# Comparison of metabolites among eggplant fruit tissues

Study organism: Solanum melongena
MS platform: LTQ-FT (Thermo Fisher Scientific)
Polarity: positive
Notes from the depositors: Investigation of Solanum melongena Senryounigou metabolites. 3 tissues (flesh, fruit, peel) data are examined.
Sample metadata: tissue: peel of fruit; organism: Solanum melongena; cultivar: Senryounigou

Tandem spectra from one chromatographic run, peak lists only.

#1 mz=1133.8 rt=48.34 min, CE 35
1102.5  443
1101.5  999
1044.6  22
1043.3  31

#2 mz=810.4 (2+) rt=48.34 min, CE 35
1222.6  58
1221.6  79
1165.6  93
1164.6  161
1065.6  98
994.4  33
793.8  28
793.0  104
789.1  51
788.2  206
737.7  179
736.6  999
727.6  63
723.4  38
722.7  160
680.6  337
679.8  304
666.1  174

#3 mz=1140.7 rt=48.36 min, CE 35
1123.6  97
1122.7  210
1121.7  336
1084.7  68
1083.6  243
1082.7  603
1081.6  999
1054.6  33
1053.6  30
1011.6  34
1010.6  36

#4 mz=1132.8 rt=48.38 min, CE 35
1102.5  58
1101.5  999
1083.6  28
1043.6  44
665.3  27

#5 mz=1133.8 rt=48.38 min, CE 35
1102.5  527
1101.5  999
1043.5  21

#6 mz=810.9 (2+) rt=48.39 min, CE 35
1221.6  80
1165.6  102
1164.6  215
1066.5  55
1065.6  76
994.5  39
794.2  45
793.2  111
789.2  70
788.0  180
737.5  244
736.7  999
727.7  54
723.6  43
722.7  162
681.1  120
680.1  557
666.1  198

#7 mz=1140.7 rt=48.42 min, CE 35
1123.7  98
1122.6  220
1121.7  387
1112.7  21
1111.6  32
1084.7  52
1083.7  230
1082.7  612
1081.7  999
1054.7  22
1053.5  38
1011.8  29
1010.7  48

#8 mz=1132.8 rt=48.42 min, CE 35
1102.3  39
1101.4  999
1043.5  33
665.2  33

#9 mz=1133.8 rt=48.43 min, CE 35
1103.6  23
1102.5  454
1101.4  999
1044.5  29
1043.5  26

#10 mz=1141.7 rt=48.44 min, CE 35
1124.6  33
1123.6  100
1122.7  248
1121.7  344
1084.7  65
1083.7  259
1082.7  600
1081.6  999
1054.6  25
1011.6  33
1010.5  29

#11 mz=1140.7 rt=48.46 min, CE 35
1124.7  31
1123.7  79
1122.7  179
1121.7  415
1112.7  20
1111.6  42
1084.7  74
1083.6  235
1082.7  634
1081.6  999
1054.8  32
1053.7  43
1011.5  33
1010.4  57

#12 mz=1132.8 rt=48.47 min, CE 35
1102.5  82
1101.4  999
1083.6  28
1043.4  36
665.3  25

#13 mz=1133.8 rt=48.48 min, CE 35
1102.5  526
1101.5  999
1044.4  41

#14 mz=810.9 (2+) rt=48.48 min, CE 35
1222.7  136
1221.6  145
1165.6  173
1164.5  254
1066.6  100
1065.5  139
793.2  132
788.6  159
788.0  233
738.1  100
737.1  928
736.4  746
722.6  202
681.0  175
680.1  999
671.2  68
666.0  276
308.2  69

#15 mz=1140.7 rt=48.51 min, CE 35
1124.8  28
1123.7  76
1122.7  211
1121.7  336
1112.6  27
1111.7  27
1084.7  69
1083.6  257
1082.6  599
1081.7  999
1054.6  23
1053.7  52
1010.7  45

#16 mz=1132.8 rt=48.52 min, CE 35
1102.6  27
1101.5  999
1043.5  25
665.4  43

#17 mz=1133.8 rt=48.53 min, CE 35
1102.5  458
1101.5  999
1043.6  28

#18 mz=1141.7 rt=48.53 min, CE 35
1124.7  23
1123.7  106
1122.6  218
1121.6  403
1111.6  27
1084.6  55
1083.6  272
1082.6  658
1081.6  999
1054.7  35
1053.7  47
1011.5  24
1010.6  38

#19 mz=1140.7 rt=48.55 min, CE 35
1124.8  35
1123.6  111
1122.7  214
1121.7  366
1112.7  28
1084.8  73
1083.6  205
1082.7  550
1081.7  999
1054.6  26
1053.6  31
1011.6  40
1010.5  37

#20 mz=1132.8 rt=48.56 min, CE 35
1102.6  53
1101.4  999
1043.4  23
665.5  22

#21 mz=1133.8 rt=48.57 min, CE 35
1102.5  439
1101.5  999
1043.3  22

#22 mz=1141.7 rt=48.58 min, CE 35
1124.7  28
1123.7  114
1122.7  276
1121.7  427
1112.8  23
1111.5  32
1084.8  89
1083.7  248
1082.7  704
1081.6  999
1054.7  23
1053.6  25
1011.5  24
1010.6  31

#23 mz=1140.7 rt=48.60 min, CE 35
1124.6  36
1123.7  116
1122.7  234
1121.7  358
1111.6  29
1084.8  64
1083.7  249
1082.6  643
1081.6  999
1054.7  27
1053.6  41
1010.8  33
914.6  25

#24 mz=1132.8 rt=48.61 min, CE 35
1102.5  46
1101.4  999
1043.5  62
892.3  25
665.3  40

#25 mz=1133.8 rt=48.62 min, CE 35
1102.5  510
1101.4  999
1084.7  26
1043.5  21

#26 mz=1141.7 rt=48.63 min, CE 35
1124.7  40
1123.7  94
1122.7  296
1121.7  365
1112.8  32
1111.6  21
1085.6  24
1084.7  76
1083.7  266
1082.7  563
1081.6  999
1053.6  24
1011.8  36
1010.5  40

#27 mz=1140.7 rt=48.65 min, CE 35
1124.7  21
1123.7  85
1122.7  239
1121.6  383
1084.7  49
1083.7  209
1082.7  580
1081.6  999
1053.6  39
1011.4  23
1010.6  47

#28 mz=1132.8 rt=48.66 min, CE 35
1102.6  31
1101.5  999
1083.6  20
1043.5  28
665.2  24

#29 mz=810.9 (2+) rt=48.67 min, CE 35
1222.5  78
1221.6  68
1166.7  52
1165.6  144
1164.6  207
1065.6  91
994.4  49
793.1  90
788.2  170
737.6  191
736.6  999
728.1  52
723.7  61
722.7  199
681.2  110
680.1  571
666.1  205
308.4  41

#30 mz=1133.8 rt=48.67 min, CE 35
1102.5  579
1101.6  999
1100.9  84
1043.6  27
